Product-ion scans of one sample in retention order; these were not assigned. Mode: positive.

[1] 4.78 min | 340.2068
340.2052	59
303.2215	51
207.0986	50
198.0915	100
189.0857	64
180.0808	34
163.1281	55
161.1122	33
153.0699	33
151.0905	34
147.0952	61
135.0936	42
133.0781	38
125.0723	57
121.0775	39
119.0610	34
107.0596	54
95.0582	31

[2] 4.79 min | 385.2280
385.2279	100
326.2087	19
325.2043	93
159.0967	21
157.0802	9
148.0991	7
147.0951	17
145.0797	14
135.0939	9
133.0779	18
131.0623	11
121.0770	15
119.0613	21
109.0757	9
107.0597	27
105.0436	19
95.0583	8
93.0423	13

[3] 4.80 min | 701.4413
387.2425	18
386.2320	25
385.2282	100
383.2119	4
339.1848	4
327.2183	4
326.2082	9
325.2048	41
323.2129	4
321.2331	3
305.2014	5
304.2249	3
303.2215	8
285.2100	5
161.1123	3
153.0699	4
147.0952	5
135.0943	4

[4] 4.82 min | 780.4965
481.2336	3
480.2313	14
479.2282	50
465.2117	4
437.2166	3
419.2052	6
404.2431	17
403.2397	100
401.2260	7
400.7329	7
400.2302	13
303.2213	4
285.2101	2
267.1986	2
147.0953	4

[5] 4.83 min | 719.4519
419.2050	3
405.2470	4
404.2430	25
403.2392	100
402.2276	4
401.2234	18
357.1952	3
343.2160	5
341.1997	4
340.1888	4
339.1845	14

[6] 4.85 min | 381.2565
357.1960	19
340.1878	29
339.1843	100
173.1132	15
161.1127	14
159.0966	25
147.0951	33
145.0794	22
135.0940	21
133.0785	23
131.0625	11
125.0726	10
121.0768	30
119.0612	27
107.0597	27
105.0438	19
95.0581	11
93.0423	24

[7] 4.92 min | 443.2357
443.2349	32
386.2317	20
385.2280	100
384.2154	9
383.2125	34
325.2046	10
323.1885	7
159.0963	4
147.0951	5
145.0795	5
143.0638	3
133.0782	4
131.0625	3
121.0772	3
119.0615	4
109.0755	3
107.0592	3
105.0437	3

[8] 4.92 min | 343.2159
343.2149	100
267.1986	36
183.0984	32
171.0980	31
161.1117	32
159.0967	70
157.0802	37
147.0948	44
145.0791	71
135.0932	33
133.0778	49
131.0617	49
121.0768	48
119.0614	78
107.0596	49
105.0435	52
95.0584	41
93.0420	36

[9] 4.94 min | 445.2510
445.2510	73
443.2350	9
387.2399	7
386.2312	26
385.2278	100
383.2124	11
326.2080	3
325.2046	11
323.1886	3
159.0968	3
147.0959	4
145.0793	3
133.0784	4
121.0768	3
119.0614	3
107.0595	3
105.0434	3
93.0429	2

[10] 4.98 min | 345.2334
345.2311	100
267.1984	44
211.1318	34
197.1152	34
183.0983	31
173.1136	34
171.0972	37
169.0818	33
159.0963	65
157.0805	36
147.0953	45
145.0795	64
133.0781	48
131.0621	39
121.0769	28
119.0610	47
107.0595	34
105.0437	42

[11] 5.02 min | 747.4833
388.2458	3
387.2422	14
386.2317	25
385.2281	100
326.2082	4
325.2047	16

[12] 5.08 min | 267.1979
267.1979	100
225.1488	40
211.1319	85
199.1315	34
197.1149	61
185.1147	40
183.0982	61
173.1130	26
171.0978	46
169.0819	68
159.0961	46
157.0803	58
155.0641	44
145.0794	39
143.0634	42
131.0623	27
119.0609	39
105.0437	39

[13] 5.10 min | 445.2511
445.2511	100
443.2347	5
387.2390	5
386.2315	23
385.2279	84
384.2164	2
383.2126	8
326.2083	3
325.2045	9
323.1881	3
159.0959	2
147.0950	3
145.0797	2
133.0782	3
119.0611	2
107.0596	2

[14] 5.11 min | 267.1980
267.1985	59
213.1471	61
211.1323	48
199.1298	66
185.1143	58
183.0981	45
173.1133	60
171.0970	77
169.0815	48
159.0962	88
157.0809	100
147.0952	45
145.0796	73
143.0633	75
133.0784	48
131.0614	55
119.0611	72
105.0437	54

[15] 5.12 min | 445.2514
445.2508	79
443.2357	32
387.2392	8
386.2319	27
385.2281	100
384.2149	8
383.2122	35
326.2081	3
325.2034	13
323.1885	10
159.0968	3
147.0952	5
145.0796	4
133.0781	5
131.0621	3
121.0771	3
107.0600	4
105.0445	4

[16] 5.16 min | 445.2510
445.2511	100
443.2347	17
387.2354	4
386.2311	20
385.2281	84
384.2169	5
383.2125	17
326.2082	3
325.2036	10
323.1878	5
159.0967	3
157.0804	2
147.0952	3
145.0795	2
133.0780	3
119.0612	2
107.0595	3
105.0432	2

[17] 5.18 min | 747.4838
388.2466	4
387.2425	18
386.2318	27
385.2280	100
383.2122	4
343.2151	2
327.2144	3
326.2078	16
325.2044	70

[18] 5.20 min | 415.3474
415.3463	5
398.3215	9
397.3364	7
381.3122	4
380.3115	11
379.3252	9
361.3135	6
159.0570	3
158.0609	6
141.0440	6
133.0752	9
116.0459	42
115.0616	100
113.0453	4
112.0510	3
97.0488	3
83.0573	3
70.0345	17

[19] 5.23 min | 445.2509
445.2510	81
443.2354	100
387.2413	7
386.2318	19
385.2277	75
384.2175	18
383.2126	67
359.1825	5
341.1700	5
325.2036	19
323.1890	16
161.1123	5
159.0967	5
147.0963	8
145.0795	8
133.0784	8
119.0604	7
107.0591	6

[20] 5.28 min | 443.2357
443.2362	76
386.2334	10
385.2267	50
384.2169	26
383.2123	100
325.2027	9
324.1923	9
323.1888	47
173.1138	5
159.0958	8
157.0795	6
147.0954	7
145.0795	6
133.0774	6
119.0611	7
109.0756	5
107.0594	5
105.0440	6

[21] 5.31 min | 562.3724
562.3726	100
252.1315	1
178.0887	7
133.0813	2
132.0788	22
105.0842	3
104.0808	54
86.0677	2

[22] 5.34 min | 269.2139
269.2142	100
213.1480	66
199.1313	56
185.1136	51
173.1133	39
171.0969	51
161.1126	27
159.0964	76
157.0803	54
147.0954	27
145.0801	58
143.0636	38
133.0775	30
131.0628	35
119.0611	46
107.0596	31
105.0438	47
93.0422	23

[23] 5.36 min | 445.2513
445.2507	6
443.2358	6
388.2460	3
387.2426	21
386.2312	25
385.2281	100
383.2128	6
325.2049	6
285.2094	3
267.1985	2
175.1290	3
161.1125	2
159.0964	2
147.0956	3
133.0783	3

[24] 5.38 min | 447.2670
447.2671	100
445.2498	2
401.1936	1
389.2501	1
388.2475	10
387.2438	36
387.1832	1
386.2311	2
385.2279	7
359.2115	1
343.2165	1
327.2197	2
325.2058	1

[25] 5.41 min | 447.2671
447.2670	100
445.2512	8
401.1926	2
389.2503	2
388.2473	11
387.2435	37
387.1779	1
386.2308	4
385.2281	15
384.2164	1
359.1819	1
327.2209	2
325.2049	2
161.1133	1
147.0957	1
133.0781	1
119.0605	1
107.0590	1

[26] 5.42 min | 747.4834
387.2400	8
386.2315	25
385.2280	100
383.2138	2
327.2158	2
326.2079	8
325.2043	37

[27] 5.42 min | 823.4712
463.2222	6
462.2213	25
461.2175	100
445.2499	9
443.2334	6
440.3127	12
420.2101	6
419.2040	21
405.2549	12
403.2347	8
402.1967	17
401.1939	65
386.2327	7
385.2271	29
359.1772	6
333.2902	7
332.2858	7
325.2061	7

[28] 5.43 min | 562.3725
562.3729	100
461.2150	2
401.1934	2
133.0816	2
132.0789	22
105.0842	4
104.0808	66
86.0681	2

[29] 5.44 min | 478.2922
478.2922	100
476.2775	3
416.2530	6
405.2535	4
404.2520	13
403.2455	23
356.2756	2
355.2722	20
354.2686	78
352.2542	3
286.2022	2
272.1868	3
219.1425	4
218.1358	14
204.1179	2
150.0668	4
146.9872	8
136.0513	5

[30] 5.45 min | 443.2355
443.2354	57
441.2200	57
440.3128	13
387.2427	17
386.2307	21
385.2281	100
384.2161	17
383.2113	51
381.1965	17
376.3122	13
325.2045	17
323.1874	8
173.1123	6
159.0976	6
145.0796	9
133.0774	8
107.0601	7
105.0434	7

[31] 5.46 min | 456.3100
333.2889	23
332.2856	100
286.1307	4
276.2193	8
264.2199	17
250.2030	6
208.1533	21
197.1553	3
196.1521	24
182.1355	3
168.0493	29
151.0541	4
150.0372	4
137.1102	4
123.0928	17
109.0758	6
95.0582	8
81.0400	6

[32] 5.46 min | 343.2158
343.2156	100
341.1992	47
173.1128	34
171.0976	33
161.1110	22
159.0966	47
157.0798	47
147.0947	51
145.0800	49
135.0943	23
133.0788	43
131.0620	29
121.0778	41
119.0617	58
109.0750	31
107.0594	39
105.0440	36
95.0582	30

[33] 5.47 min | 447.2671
447.2668	100
445.2511	57
444.2406	5
389.2519	5
388.2469	14
387.2444	60
386.2324	24
385.2277	95
384.2160	8
359.1834	4
327.2203	9
326.2062	4
325.2043	14
316.3109	9
147.0957	7
133.0782	7
121.0774	5
119.0607	3

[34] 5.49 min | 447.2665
447.2668	100
445.2516	39
444.2387	3
389.2513	3
389.1920	5
388.2470	18
387.2435	71
386.2320	15
385.2279	62
384.2159	4
361.1985	3
357.2320	4
327.2195	8
325.2047	9
159.0963	3
147.0956	4
133.0777	3
107.0595	4

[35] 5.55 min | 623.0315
623.0316	100
558.0154	28
541.0070	8
540.0042	80
477.9864	30
475.9898	18
457.9794	5
455.9829	13
415.9667	10
413.9707	9
393.9642	17
353.9478	4
351.9522	6
331.9454	8
289.9327	5

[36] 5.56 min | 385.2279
385.2277	100
383.2111	14
327.2181	7
326.2068	15
325.2044	76
159.0963	5
157.0802	5
147.0957	7
145.0793	7
133.0774	9
131.0628	5
121.0764	7
119.0614	10
109.0749	6
107.0596	10
105.0434	9
93.0425	6
81.0415	5

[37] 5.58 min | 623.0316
623.0318	100
558.0155	27
541.0079	9
540.0042	80
477.9858	30
475.9898	18
457.9788	6
455.9834	15
415.9666	10
413.9721	11
395.9598	4
393.9641	17
353.9481	4
351.9520	6
331.9459	8
325.2047	7
289.9313	4

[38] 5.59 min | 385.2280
385.2279	100
383.2123	2
327.2186	5
326.2083	6
325.2040	32
159.0960	3
149.1113	2
147.0952	3
145.0793	3
135.0948	2
133.0783	4
121.0768	4
119.0612	4
109.0758	3
107.0596	4
105.0437	4
95.0581	2
93.0422	3

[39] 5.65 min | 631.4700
631.4700	34
329.2287	3
328.2234	22
327.2201	100
325.2052	5
324.7133	3
324.2113	5

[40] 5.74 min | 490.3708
490.3710	100
487.2625	1
433.2546	2
432.2492	5
431.2740	3
429.2548	2
428.2424	2
427.2425	4
393.2238	1
371.2474	1
367.2146	2
361.1965	2
340.2239	4
313.2651	3
133.0821	2
132.0791	20
105.0839	2
104.0807	61

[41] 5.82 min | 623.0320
623.0319	100
558.0156	23
541.0078	9
540.0043	81
477.9858	29
475.9895	16
457.9796	5
455.9824	13
415.9674	11
413.9703	12
393.9633	16
351.9522	5
331.9440	8
289.9323	5
252.9736	5
154.9897	8

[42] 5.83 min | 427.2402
427.2402	85
369.2289	7
368.2202	24
367.2169	100
307.1927	8
171.0964	6
159.0962	10
157.0807	6
147.0956	6
145.0794	11
143.0631	5
133.0780	7
131.0625	9
121.0770	6
119.0611	8
107.0597	7
105.0434	9
93.0420	6

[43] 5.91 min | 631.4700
361.1975	3
343.1857	3
330.2395	6
329.2359	50
328.2233	19
327.2202	100
325.2050	5
316.2134	2

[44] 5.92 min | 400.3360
400.3349	93
398.2629	55
343.2135	15
341.2579	17
341.1966	11
334.2603	13
185.1128	10
173.1138	13
169.0806	10
159.0974	16
157.0798	14
147.0946	13
145.0784	15
144.0801	10
107.0598	16
105.0434	10
95.0569	10
84.9993	100

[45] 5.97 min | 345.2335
267.1983	48
211.1318	43
187.1299	42
173.1134	53
171.0973	57
159.0963	100
157.0805	63
147.0954	62
145.0795	96
143.0638	48
133.0783	67
131.0622	60
121.0771	58
119.0612	81
107.0597	62
105.0440	68
95.0585	47
93.0422	49

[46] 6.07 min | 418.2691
418.2693	100
403.2454	4
356.2772	1
355.2718	10
354.2686	45
287.2090	1
286.2023	3
281.1311	1
219.1423	6
218.1359	23
212.0549	1
204.1192	1
198.0388	2
171.0133	2
155.9876	1
150.0680	7
136.0509	2

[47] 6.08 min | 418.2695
418.2692	100
404.2474	1
403.2450	5
393.2236	2
356.2755	1
355.2715	10
354.2687	49
287.2086	1
286.2025	5
219.1425	7
218.1358	28
212.0545	2
204.1199	1
198.0384	2
171.0137	2
155.9884	2
150.0677	9
136.0511	4

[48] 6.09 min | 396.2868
333.2903	18
332.2855	100
327.2197	7
276.2208	11
264.2210	18
208.1529	28
196.1522	19
163.1268	5
137.1100	7
135.0931	5
123.0924	23
121.0771	11
112.0527	5
109.0749	11
108.0223	48
107.0589	13
95.0580	16
81.0403	11

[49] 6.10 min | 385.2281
385.2277	100
383.2108	4
361.1981	2
327.2197	7
326.2079	5
325.2040	16
173.1140	2
159.0951	2
147.0943	3
145.0797	3
133.0781	2
121.0781	2
119.0614	2
115.0617	2
107.0589	2
95.0578	2
93.0431	2
81.0400	2

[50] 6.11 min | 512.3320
478.3251	19
425.2961	29
407.2849	12
402.2547	17
327.3167	34
324.3153	21
306.3058	24
210.0361	28
185.9974	15
173.0018	38
154.9896	71
154.0054	16
106.0238	36
98.9574	100
88.0113	46
85.0727	15
75.0140	21
71.0543	10

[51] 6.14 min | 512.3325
509.3052	23
479.8547	44
479.3513	53
478.3260	77
460.3160	26
425.2954	46
404.2858	24
338.2965	22
327.3152	43
324.3167	73
306.3049	85
210.0376	22
185.9992	29
173.0014	41
154.9898	99
106.0240	34
98.9574	100
88.0107	41

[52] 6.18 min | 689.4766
387.2376	5
386.2310	26
385.2283	100
383.2119	2
328.2227	7
327.2201	30
325.2034	5

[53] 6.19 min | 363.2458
173.1132	50
171.0974	40
161.1115	43
159.0958	70
157.0798	42
149.1113	46
147.0952	100
145.0798	65
135.0939	48
133.0782	80
131.0626	41
121.0772	77
119.0604	57
109.0748	42
107.0596	80
105.0438	48
95.0583	43
93.0423	41

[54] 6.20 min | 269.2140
269.2130	100
213.1469	50
199.1306	60
185.1146	56
173.1123	47
171.0975	68
159.0959	94
157.0803	70
147.0952	37
145.0793	84
143.0634	33
133.0773	53
131.0630	42
121.0775	37
119.0613	49
107.0597	47
105.0441	53
95.0592	47

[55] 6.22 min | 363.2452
173.1136	44
171.0975	30
161.1127	37
159.0966	61
149.1108	41
149.0747	35
147.0948	100
145.0791	63
135.0941	50
133.0782	67
131.0619	33
121.0768	63
119.0612	68
109.0753	40
107.0599	76
105.0438	58
95.0581	38
93.0425	33

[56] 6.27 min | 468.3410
466.3264	9
448.3139	7
426.2996	7
425.2982	23
409.2286	7
392.2866	6
328.3204	5
327.3165	26
312.3156	20
295.3074	26
294.3043	100
173.0013	27
154.9898	38
142.0041	14
123.9917	8
98.9573	48
85.0723	6
75.0135	9

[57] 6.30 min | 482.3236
482.3240	61
424.3015	7
423.3043	29
422.3007	100
419.3267	8
418.3232	29
407.2789	3
360.3142	3
359.3042	10
358.3003	37
332.1991	3
220.1521	3
206.1349	4
150.0676	4
136.0509	6

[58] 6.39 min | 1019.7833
1019.7814	11
532.3716	8
512.3962	5
511.3926	29
510.3896	100
508.3740	3
473.2986	3
104.0808	17

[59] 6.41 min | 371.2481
311.2239	100
201.1465	30
175.1285	28
163.1278	35
161.1121	45
159.0964	40
147.0951	52
145.0788	27
135.0939	46
133.0781	58
123.0926	33
121.0767	56
119.0608	53
109.0754	44
107.0598	54
105.0436	35
95.0583	46
93.0426	32

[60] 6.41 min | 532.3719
532.3708	13
475.3022	3
474.2999	26
473.2963	100
471.2796	3
146.9608	6
104.0810	21
86.0682	3

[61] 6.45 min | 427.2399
427.2399	100
409.3391	8
369.2316	10
368.2182	18
367.2161	76
293.2156	7
184.0542	7
161.1110	7
159.0962	7
147.0969	9
145.0789	8
133.0776	12
131.0632	8
121.0780	7
119.0607	11
107.0592	8
105.0436	9
95.0576	8

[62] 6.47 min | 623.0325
623.0325	100
558.0164	24
541.0071	9
540.0051	76
477.9858	27
475.9907	15
457.9789	5
455.9828	14
415.9663	10
413.9706	9
393.9638	15
351.9522	6
341.2006	13
331.9443	7
327.2197	15
324.1916	11
323.1885	69
289.9318	5

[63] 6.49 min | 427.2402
427.2399	100
369.2306	5
368.2200	16
367.2165	74
183.0993	2
161.1125	3
159.0961	2
157.0799	3
145.0791	4
143.0633	2
135.0919	3
133.0791	3
121.0773	3
119.0609	3
107.0603	3
105.0434	2
93.0423	3
81.0402	3

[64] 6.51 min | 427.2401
427.2395	100
369.2283	7
368.2203	18
367.2165	89
171.0992	3
159.0955	5
157.0800	3
147.0949	4
145.0802	3
133.0771	4
131.0633	3
121.0768	3
119.0619	4
109.0751	3
107.0606	5
105.0437	5
95.0584	3
93.0418	3

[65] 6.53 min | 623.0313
623.0317	100
558.0135	23
541.0068	8
540.0046	73
477.9862	26
475.9911	15
457.9787	4
455.9828	14
415.9671	8
413.9714	11
393.9637	14
351.9512	6
331.9446	8
289.9324	5

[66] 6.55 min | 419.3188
419.3187	100
417.2521	2
362.1853	1
361.1830	9
357.2307	1
325.2043	5
179.0607	6
161.1123	1
159.0965	2
157.0813	1
147.0958	1
145.0799	1
138.0485	1
137.0464	12
133.0782	2
121.0781	1
119.0614	1
105.0440	1

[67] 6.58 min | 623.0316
623.0320	100
558.0154	23
541.0058	9
540.0038	77
477.9857	32
475.9911	17
457.9807	4
455.9836	14
415.9664	9
413.9716	11
393.9641	17
351.9507	6
331.9447	9
291.9276	4
290.9150	4
289.9315	5

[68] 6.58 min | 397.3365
395.3051	11
373.2542	7
355.2473	14
336.3158	22
335.2862	13
327.2216	9
321.2393	7
309.1655	9
299.2151	8
200.1315	8
190.0954	14
161.1126	8
141.0435	9
135.0945	9
121.0766	12
115.0617	100
98.9473	7
70.0336	15

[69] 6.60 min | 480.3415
480.3411	9
462.3296	3
406.3027	3
327.3357	4
326.3316	15
310.3276	3
309.3245	25
308.3210	100
173.0016	3
154.9897	6
98.9573	3
98.0696	5

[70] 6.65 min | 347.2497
185.1137	39
173.1134	51
171.0969	41
161.1122	62
159.0966	67
157.0804	49
147.0952	76
145.0793	72
135.0938	50
133.0784	100
131.0624	46
121.0771	66
119.0612	84
109.0751	42
107.0595	72
105.0441	79
95.0584	48
93.0425	50

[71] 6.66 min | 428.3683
428.3679	100
370.2960	4
369.2922	19
267.2555	5
144.0799	12
95.0586	2
86.0034	4
84.9998	76

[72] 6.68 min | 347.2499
173.1129	41
161.1120	54
159.0961	61
157.0806	50
149.1109	38
147.0951	81
145.0795	76
135.0941	46
133.0780	96
131.0621	57
121.0771	66
119.0611	88
109.0757	43
107.0598	91
105.0440	100
95.0579	55
93.0425	60
81.0410	38

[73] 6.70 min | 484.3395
484.3395	100
481.8318	1
481.3297	2
458.2940	1
441.2853	1
440.2828	4
411.2990	3
410.2976	10
409.2932	19
361.3192	9
360.3163	31
338.3339	3
220.1516	2
206.1351	2
178.1008	1
150.0677	3
146.9871	13
136.0505	4

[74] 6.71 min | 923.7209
484.3395	2
464.3585	5
463.3612	17
462.3572	59
340.3397	3
339.3367	24
338.3334	100
168.0492	18
150.0372	9

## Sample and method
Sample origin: Sarcophyton glaucum
Acquired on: maXis
Study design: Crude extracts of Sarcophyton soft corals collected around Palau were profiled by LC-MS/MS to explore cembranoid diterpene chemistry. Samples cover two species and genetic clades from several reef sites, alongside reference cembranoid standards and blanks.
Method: C18 reverse phase, ESI positive, maXis
Material: soft coral crude extract
Setting: Pinchers
Latitude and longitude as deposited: 7.34 N, 134.43 E
Extract: dichloromethane-methanol (1:1)
Strain: S. glaucum clade D
Data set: Sarcophyton coral samples from Palau
